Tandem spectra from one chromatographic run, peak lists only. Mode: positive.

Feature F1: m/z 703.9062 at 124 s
365.1355 [1.00]; 366.1386 [0.34]; 664.3310 [0.12]; 663.3423 [0.12]; 328.1255 [0.11]; 136.0785 [0.11]; 343.1278 [0.11]; 453.8711 [0.11]; 588.4832 [0.11]; 163.0792 [0.10]; 286.1062 [0.10]; 214.0584 [0.10]; 507.8409 [0.10]; 581.2804 [0.10]; 214.1009 [0.09]; 400.0893 [0.09]; 126.0661 [0.09]; 348.8335 [0.09]

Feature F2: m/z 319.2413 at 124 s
171.0987 [1.00]; 172.1032 [0.12]

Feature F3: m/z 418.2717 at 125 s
365.7099 [1.00]; 106.0499 [0.92]; 219.1344 [0.64]; 356.7014 [0.54]; 409.2233 [0.48]; 198.1187 [0.45]; 409.7289 [0.38]; 416.2038 [0.26]; 110.0723 [0.25]; 382.1853 [0.24]; 357.2029 [0.24]; 201.1250 [0.23]; 250.1179 [0.23]; 153.1023 [0.22]; 173.1299 [0.21]; 180.0796 [0.21]; 306.1665 [0.21]; 347.6918 [0.21]

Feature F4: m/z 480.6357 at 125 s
149.0591 [1.00]; 110.0713 [0.88]; 283.1343 [0.86]; 244.1302 [0.76]; 295.1624 [0.71]; 475.2477 [0.69]; 186.1190 [0.65]; 470.2213 [0.63]; 283.0574 [0.59]; 423.9113 [0.59]; 425.1853 [0.59]; 473.4301 [0.59]; 458.4273 [0.57]; 471.9345 [0.57]; 137.0690 [0.55]; 404.1546 [0.55]; 188.0736 [0.53]; 235.0901 [0.53]

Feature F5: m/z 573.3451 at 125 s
337.1076 [1.00]; 418.7302 [0.72]; 144.0781 [0.71]; 427.1083 [0.62]; 365.1379 [0.60]; 489.2807 [0.60]; 115.0550 [0.57]; 325.1253 [0.52]; 506.3858 [0.52]; 184.0714 [0.48]; 411.7037 [0.48]; 383.2017 [0.46]; 507.6796 [0.46]; 127.0470 [0.45]; 107.0431 [0.42]; 464.2649 [0.42]; 491.9894 [0.42]; 173.0735 [0.40]

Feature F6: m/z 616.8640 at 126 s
201.0991 [1.00]; 274.0981 [1.00]; 337.1068 [0.87]; 399.2175 [0.72]; 537.3165 [0.72]; 576.3040 [0.72]; 251.0820 [0.70]; 115.0493 [0.68]; 546.2084 [0.68]; 469.1799 [0.66]; 485.2463 [0.64]; 528.5364 [0.64]; 125.0724 [0.62]; 351.6762 [0.60]; 414.1722 [0.60]; 592.7641 [0.60]; 355.1396 [0.57]; 479.2707 [0.57]

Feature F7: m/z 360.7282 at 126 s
163.0749 [1.00]; 105.0323 [0.58]; 356.1857 [0.27]; 181.0521 [0.25]; 343.0961 [0.19]; 358.1990 [0.14]; 356.9417 [0.12]; 286.1835 [0.11]; 356.4390 [0.11]; 359.1991 [0.11]; 270.1461 [0.11]; 359.1559 [0.11]; 325.8354 [0.10]; 308.1383 [0.10]; 325.1875 [0.09]; 356.6902 [0.09]; 169.0923 [0.09]; 261.1316 [0.09]

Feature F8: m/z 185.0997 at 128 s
153.0553 [1.00]; 154.0616 [0.36]; 125.0601 [0.29]; 97.9685 [0.13]; 155.0684 [0.12]; 165.0944 [0.11]; 171.0602 [0.09]; 110.0353 [0.09]; 119.0868 [0.09]; 139.0384 [0.09]; 159.9692 [0.08]; 141.9581 [0.07]; 109.0289 [0.07]; 156.0737 [0.07]; 167.1080 [0.07]; 164.0400 [0.06]; 144.0124 [0.06]; 156.0970 [0.05]

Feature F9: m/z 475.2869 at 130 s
229.1180 [1.00]; 247.1296 [0.52]; 201.1232 [0.36]; 344.1458 [0.19]; 185.0824 [0.19]; 457.2304 [0.19]; 473.2753 [0.19]; 342.1831 [0.16]; 202.1252 [0.15]; 248.1335 [0.15]; 166.0878 [0.15]; 230.1193 [0.13]; 251.0927 [0.13]; 299.1700 [0.12]; 303.1642 [0.11]; 329.1453 [0.11]; 373.6525 [0.10]; 377.1745 [0.09]

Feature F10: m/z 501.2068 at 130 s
110.0721 [1.00]; 185.0849 [0.94]; 134.0415 [0.73]; 283.0974 [0.67]; 443.1970 [0.63]; 496.2628 [0.60]; 327.0925 [0.58]; 484.0308 [0.58]; 173.1284 [0.56]; 498.9326 [0.56]; 99.0583 [0.54]; 170.0501 [0.54]; 216.1177 [0.54]; 423.2605 [0.54]; 103.0574 [0.52]; 397.2018 [0.52]; 492.7700 [0.52]; 136.0586 [0.50]

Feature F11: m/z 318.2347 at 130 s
171.0988 [1.00]; 187.1052 [0.37]; 159.1127 [0.21]; 167.0714 [0.16]; 281.1076 [0.16]; 197.0797 [0.15]; 149.0620 [0.15]; 263.0914 [0.13]; 172.1005 [0.12]; 316.2129 [0.11]; 173.1258 [0.11]; 170.0527 [0.11]; 150.0606 [0.10]; 268.0748 [0.09]; 112.9899 [0.09]; 132.9642 [0.09]; 195.0996 [0.09]; 199.1386 [0.09]

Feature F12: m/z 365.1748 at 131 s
167.0708 [1.00]; 191.0724 [0.45]; 121.0354 [0.43]; 168.0744 [0.42]; 185.0882 [0.29]; 194.0762 [0.26]; 205.0838 [0.26]; 353.6772 [0.26]; 108.9313 [0.25]; 161.0590 [0.25]; 192.9809 [0.25]; 238.0144 [0.25]; 363.1715 [0.25]; 120.0828 [0.24]; 123.0660 [0.24]; 181.0679 [0.24]; 230.0972 [0.24]; 296.1228 [0.24]

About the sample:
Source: Homo sapiens
Acquired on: maXis
Preparation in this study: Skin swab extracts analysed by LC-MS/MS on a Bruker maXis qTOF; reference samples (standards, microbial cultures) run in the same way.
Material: skin swab
Data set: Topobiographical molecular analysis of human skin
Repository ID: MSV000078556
